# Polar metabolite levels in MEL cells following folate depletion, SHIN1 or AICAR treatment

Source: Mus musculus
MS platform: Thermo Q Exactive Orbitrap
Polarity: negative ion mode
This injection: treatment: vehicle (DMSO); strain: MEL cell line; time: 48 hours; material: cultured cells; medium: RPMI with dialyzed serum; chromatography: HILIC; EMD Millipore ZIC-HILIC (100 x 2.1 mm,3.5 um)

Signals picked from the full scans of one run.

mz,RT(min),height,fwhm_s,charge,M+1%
355.052,3.67,1.2e5,16,-,-
315.083,3.67,9.5e4,39,-,-
479.067,3.67,9.1e4,10,-,-
220.017,3.67,8.5e4,19,-,-
112.053,3.67,7.5e4,10,-,-
266.015,3.69,4.6e5,19,-,-
392.083,3.69,3.6e5,46,-,-
320.062,3.69,1.4e5,36,-,-
147.018,3.69,1.0e5,43,-,-
413.101,3.69,8.5e4,17,-,-
325.019,3.69,6.7e4,20,-,-
168.066,3.72,3.3e5,14,-,-
189.040,3.72,1.8e5,44,-,-
249.025,3.72,1.1e5,27,-,-
459.062,3.74,2.7e5,19,1,19
282.010,3.74,9.6e4,17,-,-
454.083,3.74,9.5e4,24,-,-
195.029,3.74,6.8e4,17,-,-
313.067,3.76,5.9e5,36,-,-
305.051,3.76,4.9e5,34,1,18
115.076,3.76,2.0e5,14,-,-
300.072,3.76,1.8e5,47,-,-
159.066,3.76,1.1e5,14,-,-
423.041,3.76,7.5e4,30,-,-
154.062,3.79,5.1e5,31,-,-
409.062,3.79,9.5e4,19,-,-
125.900,3.79,6.9e4,16,-,-
389.036,3.81,1.7e5,16,-,-
300.020,3.81,1.5e5,19,-,-
145.050,3.81,7.9e4,27,-,-
213.004,3.81,7.8e4,17,-,-
152.046,3.81,7.4e4,10,-,-
133.991,3.81,7.4e4,17,-,-
87.020,3.81,7.3e4,13,-,-
101.024,3.83,5.7e5,14,-,-
289.020,3.83,4.8e5,23,1,12
95.980,3.83,3.4e5,150,-,-
204.051,3.86,3.4e5,31,-,-
199.036,3.86,2.6e5,37,-,-
457.061,3.86,1.7e5,19,-,-
284.077,3.86,1.6e5,39,-,-
182.009,3.86,1.5e5,26,-,-
182.057,3.86,1.0e5,49,-,-
359.042,3.86,9.3e4,9,-,-
127.040,3.86,7.7e4,27,-,-
288.035,3.86,7.5e4,57,-,-
307.066,3.86,7.2e4,31,-,-
332.109,3.86,6.8e4,36,-,-
237.049,3.88,4.1e5,16,-,-
137.035,3.88,3.9e5,26,-,-
206.067,3.88,2.7e5,50,-,-
209.056,3.88,1.8e5,29,-,-
166.051,3.88,1.6e5,21,-,-
276.072,3.88,1.2e5,66,-,-
349.041,3.88,9.6e4,23,-,-
444.094,3.91,1.3e5,17,-,-
216.064,3.91,9.4e4,16,-,-
76.970,3.93,4.3e5,183,-,-
228.051,3.93,4.2e5,27,-,-
193.061,3.93,3.4e5,24,-,-
284.041,3.93,2.3e5,43,-,-
437.105,3.93,1.8e5,14,-,-
124.988,3.93,1.4e5,27,-,-
246.061,3.93,1.3e5,51,-,-
474.117,3.93,1.3e5,16,-,-
381.067,3.93,7.2e4,29,-,-
255.014,3.93,7.1e4,21,-,-
226.046,3.95,5.5e5,37,-,-
445.090,3.95,4.5e5,16,1,22
245.077,3.95,2.7e5,19,-,-
399.068,3.95,2.0e5,33,-,-
269.077,3.95,1.4e5,24,-,-
387.085,3.95,1.2e5,14,-,-
128.017,3.95,1.2e5,30,-,-
198.954,3.95,9.4e4,36,-,-
225.040,3.95,6.6e4,16,-,-
112.004,3.98,6.6e5,54,-,-
186.040,3.98,4.3e5,19,-,-
319.067,3.98,2.8e5,43,-,-
436.120,3.98,1.3e5,16,-,-
158.028,3.98,1.2e5,30,-,-
215.056,3.98,1.1e5,23,-,-
314.070,3.98,9.3e4,33,-,-
213.088,3.98,9.0e4,24,-,-
319.040,3.98,9.0e4,14,-,-
271.045,3.98,8.8e4,26,-,-
439.127,3.98,8.1e4,9,-,-
102.019,3.98,7.4e4,79,-,-
198.004,3.98,6.8e4,27,-,-
169.025,4.00,4.7e5,33,-,-
199.024,4.00,4.4e5,33,-,-
197.020,4.00,4.2e5,36,-,-
317.051,4.00,2.3e5,30,-,-
129.030,4.00,1.9e5,24,-,-
281.077,4.00,1.7e5,34,-,-
124.004,4.00,1.0e5,27,-,-
370.062,4.00,7.1e4,13,-,-
267.062,4.03,9.6e4,59,-,-
371.047,4.03,8.3e4,13,-,-
287.040,4.05,9.3e5,36,-,-
